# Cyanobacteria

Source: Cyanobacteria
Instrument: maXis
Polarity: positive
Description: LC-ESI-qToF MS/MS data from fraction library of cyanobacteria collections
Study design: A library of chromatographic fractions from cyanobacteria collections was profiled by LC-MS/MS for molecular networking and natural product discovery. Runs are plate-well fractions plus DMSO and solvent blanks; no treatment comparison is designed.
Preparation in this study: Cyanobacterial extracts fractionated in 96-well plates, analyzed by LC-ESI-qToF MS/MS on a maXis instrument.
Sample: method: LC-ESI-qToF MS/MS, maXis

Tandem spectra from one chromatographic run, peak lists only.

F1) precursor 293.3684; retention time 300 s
75.0432 42
93.1148 45
105.1275 44
107.1460 47
119.1611 37
121.1268 38
133.1725 63
134.1751 42
141.1677 36
147.1952 64
151.1921 37
159.0458 36
159.2030 36
175.2039 61
177.2253 100
186.9430 43
202.2045 38
206.2428 36
209.2650 76
219.0739 37
223.2639 40
233.2547 47
235.2589 36
240.2296 36
265.1007 45
280.8048 37
290.3347 69
291.3428 95

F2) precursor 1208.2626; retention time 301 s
407.4952 3
615.6297 100
616.6340 34
617.6332 14

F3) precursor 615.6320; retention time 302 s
192.0858 19
213.1580 25
214.1714 11
221.1193 14
226.1778 15
241.1555 11
242.1783 16
243.1834 16
262.1669 21
277.1946 22
299.1851 11
299.2148 13
313.2401 16
314.2057 12
331.2260 12
337.2266 56
368.2751 53
370.2849 13
407.3852 14
431.3072 14
432.3176 14
462.3659 13
481.3229 47
482.3335 20
515.3874 100
516.3844 31
517.3863 14
543.3859 17

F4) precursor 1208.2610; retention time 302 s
407.3870 3
615.4634 100
616.4650 53
617.4647 15
618.4717 3

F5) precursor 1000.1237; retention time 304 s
368.2984 3
407.3863 5
615.4644 100
616.4659 35
617.4662 12
618.4660 6

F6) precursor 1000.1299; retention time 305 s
615.6296 100
616.6343 39
617.6340 19

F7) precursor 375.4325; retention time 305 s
103.1092 26
121.1304 100
129.1382 21
136.1462 24
138.1680 21
143.0560 26
164.1507 27
193.1566 25
213.2139 28
229.2451 25
234.2801 34
251.2818 32
272.7335 25
273.3319 21
295.3440 25
302.2304 26
307.2293 29
315.3855 25
316.8043 23
325.3155 27
330.1465 34
337.3629 30
345.1785 23
365.2459 29
366.3459 27
373.3532 31

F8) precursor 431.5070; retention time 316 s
123.0872 31
158.9590 34
169.0360 34
202.1445 39
203.1328 33
217.2028 41
220.1270 35
245.1180 35
253.2193 40
263.1277 31
264.1337 33
264.1661 36
277.1227 32
279.2397 70
282.1863 37
293.2107 39
299.2057 36
299.6945 34
303.1779 47
309.1746 44
327.1815 100
328.1943 32
345.1935 33
346.8773 32
355.1757 49
375.2516 51
376.4272 32
429.2818 51

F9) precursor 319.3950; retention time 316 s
129.0714 17
131.0817 28
160.1066 12
163.0147 13
163.0325 12
164.0807 17
167.0373 13
182.1116 13
186.1366 13
191.0077 13
195.0153 15
213.0447 15
214.0448 13
233.1451 14
241.1720 21
258.0069 13
263.1420 14
264.1725 18
275.2074 14
276.2072 13
276.2358 13
277.1856 13
277.2088 29
279.2336 15
290.2010 26
299.1935 17
301.2153 100
309.1703 14

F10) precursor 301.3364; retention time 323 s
95.0946 34
103.1162 33
109.0997 57
119.0199 30
133.0933 32
137.0331 38
137.0959 35
147.1144 30
155.0492 36
161.1322 30
169.1220 37
182.1002 32
183.0330 36
190.1747 31
204.1087 34
226.2218 36
237.1346 56
239.1393 37
241.1433 39
243.1339 32
248.1525 35
250.1533 59
255.1666 36
257.1594 41
259.1481 32
291.1552 100
295.1576 46
299.2009 39

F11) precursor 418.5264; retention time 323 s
123.1183 13
144.1017 13
163.1004 14
165.1231 14
166.1277 12
191.1115 12
207.1727 16
225.2235 18
235.0986 15
235.2019 15
253.2158 28
271.1708 12
283.1921 11
290.1992 47
291.1617 29
299.2037 51
299.7074 26
300.2080 19
309.1726 46
310.1740 21
313.1649 13
327.1810 49
345.1959 15
372.7717 13
402.2865 100
402.7905 53
403.2912 16
403.7902 15

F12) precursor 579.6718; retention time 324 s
198.1107 3
279.1077 5
297.1167 6
301.1742 9
302.1711 4
309.1816 100
310.1844 36
311.1841 6
312.1859 5
313.7339 3
321.1812 4
323.2272 4
324.2203 3
561.3422 5

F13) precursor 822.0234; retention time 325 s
295.1580 58
296.1609 13
301.1740 17
313.1681 49
314.1726 12
331.1812 10
551.3615 100
552.3640 34
553.3674 6
557.3771 4
565.3760 26
566.3806 7
567.3912 4

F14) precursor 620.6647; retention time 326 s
72.0332 27
122.0209 23
244.1390 23
266.1145 34
273.1180 36
288.1544 52
293.2111 33
294.2104 33
301.0971 22
301.1727 29
333.1751 23
348.7427 22
351.2557 50
353.2753 46
354.2415 27
355.1642 100
356.1709 53
360.1749 22
360.2381 23
366.2594 23
383.2699 23
441.1986 32
475.3258 26
482.2167 23
483.3333 22
498.2275 32
499.3896 21
526.3198 47

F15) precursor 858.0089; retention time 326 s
160.0810 8
207.9870 9
217.1465 7
227.1506 6
257.9790 7
285.1476 7
301.1737 100
301.2525 8
302.1095 6
302.1761 15
303.1780 13
317.1532 10
327.1706 6
431.2801 7
447.2577 7
479.1479 6
489.1919 7
551.3744 7
565.4054 6
577.3273 6
579.3580 12
589.3115 8
597.2982 10
598.3080 10
599.3170 12
603.3314 6
625.3627 6
673.6951 9

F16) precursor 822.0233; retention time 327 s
177.0882 10
226.9647 13
261.1346 10
281.1457 16
282.1488 11
284.2044 10
295.1574 41
296.1603 12
301.1746 19
313.1696 42
331.1823 13
343.1884 11
367.2538 10
431.2728 11
432.2718 15
435.2729 22
437.1461 10
493.2466 10
549.2958 12
551.3607 100
552.3594 28
555.3521 12
565.3800 17
566.3633 14
567.3923 14
569.1868 10
569.3624 10
697.1011 10

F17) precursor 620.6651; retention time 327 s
109.0996 16
134.1008 13
155.1034 13
236.1367 14
261.1985 13
266.1138 47
267.1189 24
277.0785 15
288.1597 18
318.1682 14
322.0051 15
323.2165 15
331.1839 14
347.2544 23
349.2169 21
350.2596 14
351.2473 22
353.2708 32
355.1619 100
368.2336 13
388.2019 13
456.8332 14
468.2099 15
472.7452 15
588.9958 15
605.0468 13
609.7047 16
618.3319 16

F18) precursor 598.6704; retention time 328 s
134.0954 9
135.1023 7
160.1084 6
177.1673 7
198.0602 6
220.1143 7
220.1644 6
230.1072 6
244.1336 100
245.1347 16
247.1394 7
279.1887 7
313.1596 6
323.1736 6
324.2224 6
325.2228 10
353.1960 7
355.2202 25
356.2216 16
369.2001 6
437.2639 17
438.7691 7
441.0390 7
454.7308 7
486.3200 6
497.1949 6
595.0661 7
595.1049 6

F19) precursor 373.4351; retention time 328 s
135.0837 6
144.9506 6
157.0919 5
162.9733 5
163.1054 5
206.1230 7
207.1726 6
229.1124 8
231.1435 5
233.0226 5
241.1987 7
281.1381 6
281.1914 6
293.2078 100
293.2493 6
294.2158 15
295.1574 7
295.2169 8
304.6767 7
328.2073 8
331.1852 5
340.1539 6
344.2021 7
344.2611 6
345.1661 5
366.1940 8
371.1599 7
371.2059 6

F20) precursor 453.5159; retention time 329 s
150.0316 48
173.0813 50
180.9796 68
181.1590 51
198.0654 45
201.1548 44
234.1264 57
264.1455 50
278.2045 57
293.2329 50
301.1744 70
316.1345 63
337.2213 45
337.2541 46
365.2847 75
373.2403 49
392.1536 45
404.1019 44
404.2338 48
418.2776 53
420.2655 46
422.2446 75
424.2743 46
426.2987 100
429.1830 44
434.1556 45
446.2645 44
451.3474 44

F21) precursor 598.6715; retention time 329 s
125.1324 10
135.0120 9
161.0766 10
227.1412 10
230.1193 12
244.1323 100
245.1013 9
245.1370 14
249.1420 9
267.1124 9
279.1975 16
280.1957 15
283.1484 9
295.1848 9
301.1758 9
317.1399 9
343.2192 10
344.2252 17
355.2248 42
356.2290 16
358.2239 9
403.1266 9
417.2000 11
457.1395 10
470.8741 9
530.2432 10
561.2586 10
595.3210 9

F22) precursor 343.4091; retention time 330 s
104.0477 13
109.0935 16
128.0603 14
131.0836 13
152.0489 18
159.0907 24
161.0868 13
189.1611 14
207.1356 22
207.2043 17
208.1418 18
222.1469 15
231.1044 18
231.1317 16
240.2298 15
276.1688 14
284.2378 16
295.1633 20
300.2035 21
301.1591 19
301.2316 16
303.2291 30
309.1649 15
320.0734 17
322.2268 16
324.1648 16
325.2139 100
326.2202 30

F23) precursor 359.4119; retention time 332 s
93.0704 9
96.0516 11
97.9660 10
105.0664 14
109.0998 14
111.0493 15
122.0890 12
124.0466 11
128.0694 10
162.1516 10
179.1485 25
180.1431 10
200.8532 9
218.0855 10
222.1564 12
235.2055 11
253.2033 11
274.1360 10
275.9804 13
277.0755 10
279.1920 100
280.1937 21
297.1881 11
322.2876 12
331.2096 11
336.6519 10
341.1714 10
356.8813 13

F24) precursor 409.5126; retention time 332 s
133.0636 40
165.0526 52
200.1039 36
205.1019 44
217.1405 38
217.1610 38
233.1171 44
249.1328 35
265.0293 36
281.1356 45
295.1543 45
305.1704 40
321.8984 35
327.1848 49
329.1779 50
333.2076 36
347.0133 41
353.7088 49
370.1583 42
371.1565 41
372.2228 38
374.9183 35
375.2521 37
381.9582 36
391.2149 30
407.2167 46
407.2730 100

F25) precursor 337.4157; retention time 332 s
89.9305 10
109.0270 11
110.0327 9
132.9924 10
133.0681 10
135.1162 10
147.1121 10
154.1190 9
161.0944 10
173.1286 9
192.1057 10
199.1305 9
217.1420 9
221.1577 10
243.0968 9
251.1667 14
252.1546 9
256.8347 11
259.0873 10
277.2148 18
294.2160 26
301.2184 14
313.1705 15
319.2257 100
320.2289 28
327.6564 9
329.2176 10
335.2305 12

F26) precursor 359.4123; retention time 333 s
124.1287 22
128.0627 16
149.1300 24
151.0351 16
165.0936 16
179.1449 18
182.1535 18
183.1544 19
189.1585 20
221.1561 21
222.1635 16
233.2388 15
253.2162 16
258.1470 19
279.1934 100
280.1955 25
280.2342 16
293.0461 20
293.2082 40
295.7462 15
316.1917 15
329.1457 48
340.2280 18
341.1940 17
342.2343 15
343.2484 16
357.1967 25
357.2440 41

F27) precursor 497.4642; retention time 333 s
97.1035 18
108.0819 20
120.0336 20
138.0363 31
148.0331 17
152.0541 29
153.0516 19
175.0766 17
175.1266 17
179.1830 31
180.0471 19
194.0992 17
195.1010 25
218.0992 18
220.1144 17
246.1307 91
247.1318 41
249.1394 18
263.1538 48
264.1393 39
265.1426 17
278.1008 30
278.1530 20
290.1652 20
366.2595 18
382.2152 17
385.2313 100
386.2303 26

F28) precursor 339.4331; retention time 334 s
119.0874 20
121.1019 30
133.1004 19
135.0100 24
135.1196 23
161.1300 19
181.1193 19
191.1806 22
251.1618 51
257.2050 25
259.1806 23
259.2094 21
263.1770 28
274.9868 19
277.2063 24
294.2667 24
301.2177 73
302.2153 21
303.2276 48
319.2261 100
320.2281 20
321.2346 31
325.2114 97
330.2295 19
335.2193 22
337.1007 26
337.1979 38
337.2342 37

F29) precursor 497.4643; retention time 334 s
93.0705 9
122.0539 9
138.0403 9
143.0292 9
163.0397 9
166.0716 9
167.1064 9
178.0647 15
196.1139 9
197.0372 9
206.1015 11
211.1234 9
220.1177 19
222.1265 9
236.1454 13
246.1283 70
247.1323 12
248.1333 14
263.1580 28
264.1474 15
265.1403 17
278.1066 19
358.0957 12
385.2304 100
386.2278 23
387.2343 16
417.2357 9
472.3052 10

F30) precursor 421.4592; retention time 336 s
117.0660 7
131.0837 6
166.9906 6
195.1121 6
204.9397 9
207.0899 7
217.0674 8
243.1683 6
246.1338 6
251.1374 6
278.2227 7
293.1891 7
295.7599 6
319.1348 6
331.1773 7
334.0073 7
339.2513 19
343.2190 16
345.0559 6
345.2013 7
357.1560 6
358.1794 8
359.2191 33
361.2244 6
367.7039 8
378.8388 6
419.1699 6
419.2375 100
